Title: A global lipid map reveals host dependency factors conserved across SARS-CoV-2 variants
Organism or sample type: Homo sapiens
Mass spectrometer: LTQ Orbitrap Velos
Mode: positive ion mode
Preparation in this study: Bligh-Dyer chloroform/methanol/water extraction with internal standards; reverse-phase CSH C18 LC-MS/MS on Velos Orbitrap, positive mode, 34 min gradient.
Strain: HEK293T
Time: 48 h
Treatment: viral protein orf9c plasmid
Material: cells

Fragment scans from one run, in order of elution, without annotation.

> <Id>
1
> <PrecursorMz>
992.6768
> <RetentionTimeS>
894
471.1699   26
472.1835   27
473.2133   21
528.2209   17
529.2679   12
583.4017   14
584.3624   22
585.3325   20
637.1607   69
638.1836   100
639.1782   76
692.6896   20
693.5832   36
694.3416   49
695.1577   62
733.4758   11
750.2591   38
751.4055   25

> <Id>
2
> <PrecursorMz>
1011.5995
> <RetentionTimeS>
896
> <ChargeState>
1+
309.0635   4
444.8266   3
667.4209   5
733.4045   9
766.8649   3
891.8383   4
899.5986   10
926.0191   4
926.8134   5
929.4821   9
937.5794   5
950.9695   3
951.5878   8
953.6038   100
954.3267   5
955.8669   13
967.4266   5
968.8229   3

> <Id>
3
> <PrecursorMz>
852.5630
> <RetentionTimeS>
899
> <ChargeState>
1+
106.8938   5
124.8914   5
172.0246   5
184.0740   100
271.0077   5
286.9918   69
425.9303   5
435.1958   6
465.7834   5
577.1383   6
593.2381   6
690.8711   6
751.8028   6
765.4537   10

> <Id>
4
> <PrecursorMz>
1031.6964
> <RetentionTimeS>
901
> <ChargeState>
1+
403.0160   29
589.3095   35
635.6795   31
725.1554   28
742.4433   31
829.9988   39
871.3984   40
903.7462   55
926.9636   66
969.6095   36
971.3866   100
973.5906   49
985.7079   36
994.7529   31
996.3868   44
999.6636   34
1013.5054   38
1014.9664   40

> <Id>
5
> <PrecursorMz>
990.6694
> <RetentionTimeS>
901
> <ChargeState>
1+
471.1710   29
527.3663   13
563.2664   7
583.3818   31
619.3931   6
635.4799   5
636.4163   29
637.2488   100
639.4776   8
675.4831   6
692.1025   22
693.1238   64
693.9146   6
731.4969   5
748.1597   9
749.2226   22
879.6103   4
905.4827   13

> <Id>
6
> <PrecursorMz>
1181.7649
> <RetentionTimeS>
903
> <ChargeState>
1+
589.1188   48
607.1241   64
699.7382   37
719.4887   43
876.5221   42
886.4050   47
903.4881   42
904.9789   56
972.6318   40
1096.8522   100
1100.3390   36
1105.8661   45
1121.3301   62
1121.9569   37
1123.6240   61
1135.6926   28
1137.7495   88
1139.0376   34

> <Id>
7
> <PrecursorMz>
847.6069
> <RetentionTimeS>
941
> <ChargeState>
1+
282.9928   45
366.0807   34
459.3788   96
462.4214   34
506.1818   44
509.2993   85
517.3575   60
604.6406   35
662.7269   91
703.1891   34
735.6043   55
760.3022   51
774.4658   38
787.7111   46
789.7131   62
801.4995   58
828.9807   100
829.7378   88

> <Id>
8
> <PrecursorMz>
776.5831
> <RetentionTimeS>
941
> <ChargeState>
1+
184.0065   38
504.3174   47
522.3186   100
717.4439   10
758.4681   8

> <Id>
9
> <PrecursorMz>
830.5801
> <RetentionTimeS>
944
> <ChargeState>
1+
183.9969   22
265.9515   11
463.1841   21
477.2935   10
529.2194   11
565.5851   12
570.4723   48
571.4406   22
602.2908   12
605.9065   10
645.6713   32
743.5628   100
744.6210   23
745.5579   18
748.5870   31
771.4545   40
812.4000   19
813.7394   16

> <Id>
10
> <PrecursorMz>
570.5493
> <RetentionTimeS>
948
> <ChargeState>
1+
121.1338   4
123.1257   7
125.1075   2
135.0752   9
137.1585   5
151.1803   2
153.1833   4
172.1964   3
207.2560   3
225.1888   48
254.3150   24
272.3388   100
328.3834   15
496.5786   12

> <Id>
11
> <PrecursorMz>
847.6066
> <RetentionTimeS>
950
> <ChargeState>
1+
283.0591   93
283.9924   22
459.3657   53
509.4731   100
564.4531   26
587.5793   33
603.6138   39
604.6777   24
648.6353   20
662.7842   54
745.6426   48
746.8915   49
789.0013   37
789.8163   51
812.0749   24
812.7097   31
828.6261   48
829.7846   99

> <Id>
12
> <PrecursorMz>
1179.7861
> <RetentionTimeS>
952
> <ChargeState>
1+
570.7751   62
592.0740   72
629.5155   50
824.7424   67
825.5717   40
826.4022   66
863.3217   40
875.6154   41
882.4500   55
911.4374   45
936.6676   62
956.6374   100
1031.1277   59
1089.0099   84
1119.1671   71
1146.8937   45
1151.8975   59
1161.9255   66

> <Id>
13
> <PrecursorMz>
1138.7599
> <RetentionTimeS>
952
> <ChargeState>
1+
149.0603   4
163.1122   6
205.1240   7
219.1753   43
415.1778   13
471.2391   9
527.3033   7
563.2301   100
619.2935   63
675.3561   72
711.2832   8
729.2944   7
731.4187   84
767.3476   5
787.4803   36
823.4111   5
843.5443   28
874.5485   5

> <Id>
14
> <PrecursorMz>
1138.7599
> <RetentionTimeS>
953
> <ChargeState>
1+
563.2701   43
619.3246   41
675.4081   62
728.1875   52
729.3131   100
731.4551   91
783.0838   7
784.5849   63
785.3821   78
785.9835   6
787.4474   24
839.7180   20
841.1931   94
843.5768   18
895.5902   5
896.5687   13
897.4233   26
953.5109   5

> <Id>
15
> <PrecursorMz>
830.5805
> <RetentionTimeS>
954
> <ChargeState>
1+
184.0609   4
523.4861   4
570.5772   7
571.5400   12
575.6329   7
645.6312   7
684.0779   5
738.4639   4
743.4424   75
744.3270   11
754.3514   4
756.5167   11
770.6918   7
771.6580   24
772.6511   100
780.7383   9
811.7642   7
818.7083   7

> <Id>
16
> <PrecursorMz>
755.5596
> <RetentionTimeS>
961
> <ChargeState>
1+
95.0864   3
184.0511   4
184.0740   100
185.0779   13
225.2230   5
272.2992   4
299.2598   3
359.3332   3
570.5498   50

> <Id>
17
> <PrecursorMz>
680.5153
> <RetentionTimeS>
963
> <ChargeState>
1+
184.0741   100
185.0777   28
186.0785   14

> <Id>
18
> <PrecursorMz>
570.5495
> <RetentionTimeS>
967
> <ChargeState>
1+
121.0546   5
123.1544   4
125.0768   3
135.0670   9
137.1457   6
149.1301   7
151.1109   4
153.0158   6
158.1278   3
207.1937   5
225.1932   45
254.2938   20
272.2866   100
328.3882   12
496.5388   14
514.6658   2

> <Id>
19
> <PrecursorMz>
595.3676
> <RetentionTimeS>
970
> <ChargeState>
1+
284.0807   9
285.2327   21
310.1071   9
311.3446   34
335.4133   13
378.9156   9
409.2088   12
451.4302   11
457.5025   60
479.4624   9
496.7232   11
535.3325   30
537.0130   9
550.6225   24
567.8141   16
576.5936   72
577.7496   100
578.4921   39

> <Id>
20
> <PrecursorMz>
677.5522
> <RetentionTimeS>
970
184.0740   100
185.0776   29
186.0784   11

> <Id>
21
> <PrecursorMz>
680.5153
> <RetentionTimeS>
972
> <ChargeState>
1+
184.0741   100
185.0777   28
186.0785   14

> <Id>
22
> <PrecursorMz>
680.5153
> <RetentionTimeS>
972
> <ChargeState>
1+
183.9852   100
184.9974   29
185.9981   10
662.4755   5
663.4615   3

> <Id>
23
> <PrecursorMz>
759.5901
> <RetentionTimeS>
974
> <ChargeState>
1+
184.1722   19
430.0966   9
447.3619   9
494.4407   9
495.5026   13
574.5820   24
576.5686   27
618.4913   16
629.6416   16
685.8394   9
699.1992   13
700.7763   43
701.6318   100
706.5649   24
716.5273   28
740.9630   25
741.7784   42
742.5236   38

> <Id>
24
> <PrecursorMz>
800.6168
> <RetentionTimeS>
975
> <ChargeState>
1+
92.9359   4
146.9824   50
183.9809   4
184.0745   18
413.2084   6
459.2509   8
460.2536   11
461.2568   12
470.2672   4
595.4755   20
616.5036   4
617.4557   100
683.6427   4
710.4760   4
712.4917   14
713.4895   18
725.3498   4
741.4551   11

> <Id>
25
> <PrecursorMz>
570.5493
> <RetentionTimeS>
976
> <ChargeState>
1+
121.1332   7
123.1441   6
125.1624   2
135.1574   12
137.1597   5
149.1178   7
153.2025   2
207.2201   6
225.2000   49
254.3072   19
272.3212   100
328.3775   13
496.6028   12
514.6156   2

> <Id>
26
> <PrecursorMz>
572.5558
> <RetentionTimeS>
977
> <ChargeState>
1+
121.1539   6
123.0902   6
135.0701   15
136.1028   6
137.1097   7
149.1347   9
150.1573   4
151.1768   6
225.2427   40
226.2399   37
227.2500   7
254.2791   20
272.3148   94
273.3326   100
274.2990   27
328.3368   10
329.3756   14
498.5749   7

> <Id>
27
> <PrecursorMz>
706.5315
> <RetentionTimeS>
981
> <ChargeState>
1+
184.0742   100
185.0778   26
186.0786   11

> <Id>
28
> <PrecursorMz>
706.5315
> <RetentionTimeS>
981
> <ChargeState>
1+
184.0307   100
185.0320   31
186.0455   14

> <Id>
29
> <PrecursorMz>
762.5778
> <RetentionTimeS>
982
183.9168   38
436.4412   4
550.3806   21
563.6740   6
576.6559   5
577.6196   19
621.5484   100
664.6802   5
701.5803   6
702.9209   10
703.8477   10
704.7225   35
719.6528   5
726.7706   5
727.5847   8
743.8328   5
744.7365   13
745.7322   6

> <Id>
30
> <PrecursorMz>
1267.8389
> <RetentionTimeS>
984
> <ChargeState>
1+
667.2395   26
693.6077   27
726.5663   61
727.5907   63
873.3111   25
875.5347   31
893.6186   21
900.0967   30
915.1376   20
1097.9229   17
1117.9910   29
1135.7587   24
1191.7880   100
1209.1746   24
1211.2223   53
1212.0043   96
1223.8883   27
1232.0376   18

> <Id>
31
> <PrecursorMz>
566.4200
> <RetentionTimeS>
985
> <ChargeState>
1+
425.4638   53
505.3454   5
547.8354   10
548.4952   100

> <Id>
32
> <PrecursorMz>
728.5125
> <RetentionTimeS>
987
146.9823   77
147.9856   10
148.9866   8
184.0740   100
440.2255   2
521.4576   4
522.4628   10
523.4645   30
543.4418   9
544.4431   18
545.4468   65
668.4370   10
669.4399   63
728.5117   50

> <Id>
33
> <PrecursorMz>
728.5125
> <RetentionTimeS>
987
184.0584   7
543.4898   3
544.4839   6
545.4645   15
667.6430   4
668.5152   30
669.4624   100

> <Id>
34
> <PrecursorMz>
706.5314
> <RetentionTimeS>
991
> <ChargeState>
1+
184.0740   100
185.0775   29
186.0784   12

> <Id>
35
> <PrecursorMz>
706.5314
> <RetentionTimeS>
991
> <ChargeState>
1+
184.0482   100
185.0398   32
186.0345   14

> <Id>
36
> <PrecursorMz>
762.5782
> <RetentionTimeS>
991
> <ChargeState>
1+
95.0859   3
161.2082   4
169.9755   3
174.1039   3
184.0741   100
236.0186   3
248.9866   3
254.2457   4
264.3187   3
265.2400   3
276.9966   3
315.0841   3
337.2731   7
381.0683   4
409.9123   4
621.4884   11
665.0303   4
735.5914   3

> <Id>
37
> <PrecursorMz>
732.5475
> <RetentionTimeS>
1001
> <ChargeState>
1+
184.0271   100
185.0739   26
186.0430   10

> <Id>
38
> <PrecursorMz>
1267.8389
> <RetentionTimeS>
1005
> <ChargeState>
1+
616.0458   26
726.5934   16
803.4688   15
819.7260   27
855.6757   13
931.7159   37
1039.8169   72
1041.8818   84
1097.2451   100
1097.9110   9
1098.7458   51
1154.0071   27
1154.7240   10
1193.9348   47
1207.4833   20
1209.7969   25
1211.1139   9
1211.7902   24

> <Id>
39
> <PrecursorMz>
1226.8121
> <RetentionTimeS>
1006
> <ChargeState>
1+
875.6129   2
931.6400   5
985.4948   6
1040.4340   3
1041.5327   33
1096.5051   7
1097.5403   66
1098.1940   3
1152.2350   7
1153.5515   100
1154.4840   4

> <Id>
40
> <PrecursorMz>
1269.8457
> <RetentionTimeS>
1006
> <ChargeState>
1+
415.1208   14
639.2396   27
707.4792   16
754.3486   16
819.5302   21
875.6298   41
930.4229   24
932.6888   21
984.6937   22
986.6560   45
987.2648   16
1019.3074   17
1041.8403   58
1042.5775   100
1098.5667   23
1099.8698   31
1211.8132   29
1226.9056   18

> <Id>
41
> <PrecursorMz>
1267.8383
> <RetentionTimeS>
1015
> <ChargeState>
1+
623.3752   40
725.8504   24
752.5142   51
786.6295   35
862.6859   91
881.4429   19
913.2591   100
931.7375   51
934.0833   34
985.4725   92
1041.7656   42
1043.7311   84
1059.7904   94
1097.1658   39
1180.8833   47
1222.7164   15
1223.9264   94
1249.8444   27

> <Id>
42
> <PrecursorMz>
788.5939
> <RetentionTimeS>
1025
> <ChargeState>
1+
184.0515   36
265.2203   4
367.3274   7
457.1399   4
491.5150   4
531.4800   4
550.5388   6
603.6136   81
633.6156   4
647.5179   100
729.2811   29
730.6279   75
731.7313   4
732.5912   13
744.9430   4
745.6523   6
770.9653   7
771.6933   6

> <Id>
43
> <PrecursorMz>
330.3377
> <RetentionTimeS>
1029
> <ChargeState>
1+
88.1129   52
99.1380   21
106.1184   46
158.1560   14
203.2231   13
218.1647   32
252.0932   7
254.1812   25
268.9966   100
302.3376   14
311.7274   48

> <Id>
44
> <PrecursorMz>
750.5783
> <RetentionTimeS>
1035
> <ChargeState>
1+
184.0018   19
189.1051   4
243.2290   3
382.2396   2
392.2526   5
478.2538   3
496.4377   4
498.3422   4
608.8313   2
609.5139   41
692.4683   100
707.5920   4
732.4940   7
733.4926   2

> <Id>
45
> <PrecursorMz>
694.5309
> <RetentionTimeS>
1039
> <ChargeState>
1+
184.0743   100
185.0779   27
186.0787   13

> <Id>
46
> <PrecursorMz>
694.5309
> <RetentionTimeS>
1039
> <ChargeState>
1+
184.0349   100
185.0558   29
186.0469   13
570.4799   2

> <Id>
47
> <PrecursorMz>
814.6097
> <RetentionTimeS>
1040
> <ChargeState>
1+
96.0676   6
101.0412   5
146.9826   25
176.0314   5
181.0247   6
184.0742   100
265.0775   5
354.0402   5
402.8135   5
538.2459   5
573.5078   6
586.2320   5
596.1074   5
609.4935   13
631.4705   51
632.1544   5
733.3077   6
735.8911   5

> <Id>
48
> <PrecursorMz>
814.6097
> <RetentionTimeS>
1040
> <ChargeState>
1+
184.0878   10
627.6049   6
628.7510   6
629.7490   23
631.5363   14
673.6487   6
732.5615   2
755.5029   100
756.5916   38
796.1931   5
796.9096   8
797.7447   6

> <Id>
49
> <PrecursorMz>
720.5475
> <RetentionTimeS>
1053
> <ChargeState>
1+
184.0741   100
185.0776   27
186.0784   12
720.5450   11

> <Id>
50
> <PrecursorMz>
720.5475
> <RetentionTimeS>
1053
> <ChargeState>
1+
184.0181   100
185.0231   27
186.0475   11
596.5316   6

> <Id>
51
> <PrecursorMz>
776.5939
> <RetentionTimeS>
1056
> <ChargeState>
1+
184.0150   97
437.4155   8
463.2349   9
521.1891   11
550.3580   15
577.5544   100
590.9578   9
591.5798   62
593.5150   13
603.5500   11
621.6591   8
635.5716   32
687.3403   8
717.5256   83
718.5201   46
733.4926   21
758.6588   13
776.5840   11

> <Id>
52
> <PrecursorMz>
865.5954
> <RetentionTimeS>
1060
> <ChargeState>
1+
242.1103   5
525.2549   4
583.2224   5
592.6394   4
593.4322   4
679.5793   12
680.6365   100
752.5875   5
764.4794   4
779.9297   8
780.6155   49
791.1465   4
805.5038   10
806.5924   4
807.6317   9
821.3004   5
847.5847   11
848.5749   4

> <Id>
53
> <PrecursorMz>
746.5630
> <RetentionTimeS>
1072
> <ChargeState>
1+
183.9886   100
184.9849   25
186.0070   8
362.1774   2
388.3353   3
622.4789   11
687.5154   4

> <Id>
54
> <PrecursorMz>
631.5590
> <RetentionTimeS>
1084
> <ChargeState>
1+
145.0217   13
161.0904   15
163.1063   27
175.0650   14
189.0939   12
201.1333   12
267.2356   23
268.2208   21
271.2095   17
272.2132   20
289.2159   30
290.2156   29
341.3055   17
342.2878   18
345.2784   68
346.2895   100
347.2719   16
556.5060   24

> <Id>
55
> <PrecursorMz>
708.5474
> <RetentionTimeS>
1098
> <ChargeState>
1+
184.0742   100
185.0777   26
186.0785   12

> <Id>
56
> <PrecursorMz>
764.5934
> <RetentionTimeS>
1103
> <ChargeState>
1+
184.1255   22
480.2470   2
579.5754   3
623.5686   100
705.9639   5
706.7253   31
746.6745   19

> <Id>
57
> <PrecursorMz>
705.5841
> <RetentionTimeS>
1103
184.0742   100
185.0778   27
186.0789   13

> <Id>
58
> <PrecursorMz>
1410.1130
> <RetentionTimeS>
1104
685.6448   2
686.5925   3
703.5474   64
704.5904   52
705.6524   6
706.5742   76
707.5735   69
717.7054   3
718.6583   4
720.5831   8
721.6314   10
887.6322   3
889.0223   22
889.7296   88
890.6390   100
1350.9812   2

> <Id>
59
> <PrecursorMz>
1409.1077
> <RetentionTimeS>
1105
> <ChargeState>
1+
685.6687   3
703.5554   60
704.6390   3
706.4686   76
707.2129   2
717.5488   3
720.5980   7
886.6658   3
887.9706   3
889.5002   100
890.2069   2

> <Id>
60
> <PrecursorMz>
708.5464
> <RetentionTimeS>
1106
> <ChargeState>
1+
184.0743   100
185.0779   28
186.0787   13

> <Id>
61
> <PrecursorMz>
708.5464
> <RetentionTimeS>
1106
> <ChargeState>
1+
184.0543   100
185.0813   31
186.1135   17

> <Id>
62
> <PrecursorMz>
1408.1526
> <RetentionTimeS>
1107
686.4709   4
703.6061   75
704.6293   100
705.6321   64
706.4114   2
718.7023   3
885.4481   7
886.8804   28
887.7560   80
888.7085   44

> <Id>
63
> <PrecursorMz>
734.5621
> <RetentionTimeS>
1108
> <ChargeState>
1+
183.9992   100
185.0363   26
186.0182   10

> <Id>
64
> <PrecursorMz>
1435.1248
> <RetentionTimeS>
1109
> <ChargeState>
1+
685.5723   2
703.5394   61
717.5651   4
728.5433   3
729.5590   2
732.5067   91
746.5602   10
914.6921   11
915.6190   100

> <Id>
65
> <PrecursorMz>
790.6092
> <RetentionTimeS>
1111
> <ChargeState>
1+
184.0164   45
262.2213   12
524.4918   3
591.5658   5
604.6485   4
605.5685   23
610.5739   21
612.7352   4
628.5488   10
649.5254   100
730.6811   2
731.8384   5
732.6141   43
747.5325   3

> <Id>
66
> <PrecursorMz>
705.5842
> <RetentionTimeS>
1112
184.0741   100
185.0776   28
186.0784   13

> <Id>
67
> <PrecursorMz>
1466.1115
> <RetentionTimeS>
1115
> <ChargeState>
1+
732.5557   61
733.5674   100
734.5458   52
746.5940   7
747.5685   14
748.5818   8
915.7015   3
916.6661   5
917.6218   4
1407.1101   5

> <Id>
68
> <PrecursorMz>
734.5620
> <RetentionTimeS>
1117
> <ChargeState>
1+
184.0505   100
185.0469   26
186.0406   12

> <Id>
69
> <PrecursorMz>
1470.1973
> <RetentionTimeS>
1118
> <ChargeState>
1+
720.8441   3
721.7651   2
731.9468   8
732.6265   87
733.5984   87
738.6367   77
739.7693   71
746.5985   9
747.5806   9
752.7975   3
753.6708   4
836.8737   2
915.0411   23
915.7783   99
916.6865   100
922.8726   2
1412.1094   4

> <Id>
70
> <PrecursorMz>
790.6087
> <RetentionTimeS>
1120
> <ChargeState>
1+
184.0611   82
506.3923   2
524.4116   8
605.6620   7
649.6308   13
732.6891   100
733.5977   2

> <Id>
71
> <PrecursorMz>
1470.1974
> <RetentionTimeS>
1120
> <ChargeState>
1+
720.7078   3
732.6051   81
733.6145   2
737.9445   7
738.7507   56
746.6766   8
752.7310   3
914.0798   2
915.5941   100
916.5739   3
921.8274   2
1411.0922   2

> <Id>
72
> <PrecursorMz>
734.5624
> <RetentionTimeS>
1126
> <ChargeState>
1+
184.0772   100
185.0764   28
186.0875   12
350.3453   3
482.5788   3

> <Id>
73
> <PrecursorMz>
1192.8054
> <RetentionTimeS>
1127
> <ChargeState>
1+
259.1924   16
841.5254   30
843.6599   11
895.5466   11
897.6504   26
899.7681   17
951.0894   15
989.6425   38
1006.3549   17
1007.3436   95
1045.7871   47
1062.6907   43
1063.5143   79
1101.7559   30
1118.4172   24
1119.4609   100
1120.1575   10
1157.8279   23

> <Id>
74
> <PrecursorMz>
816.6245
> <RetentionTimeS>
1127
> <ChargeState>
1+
184.1548   3
478.3992   3
605.5416   3
631.5366   9
675.6107   18
757.8621   10
758.6320   100
770.7116   4
797.6733   2
799.6922   2
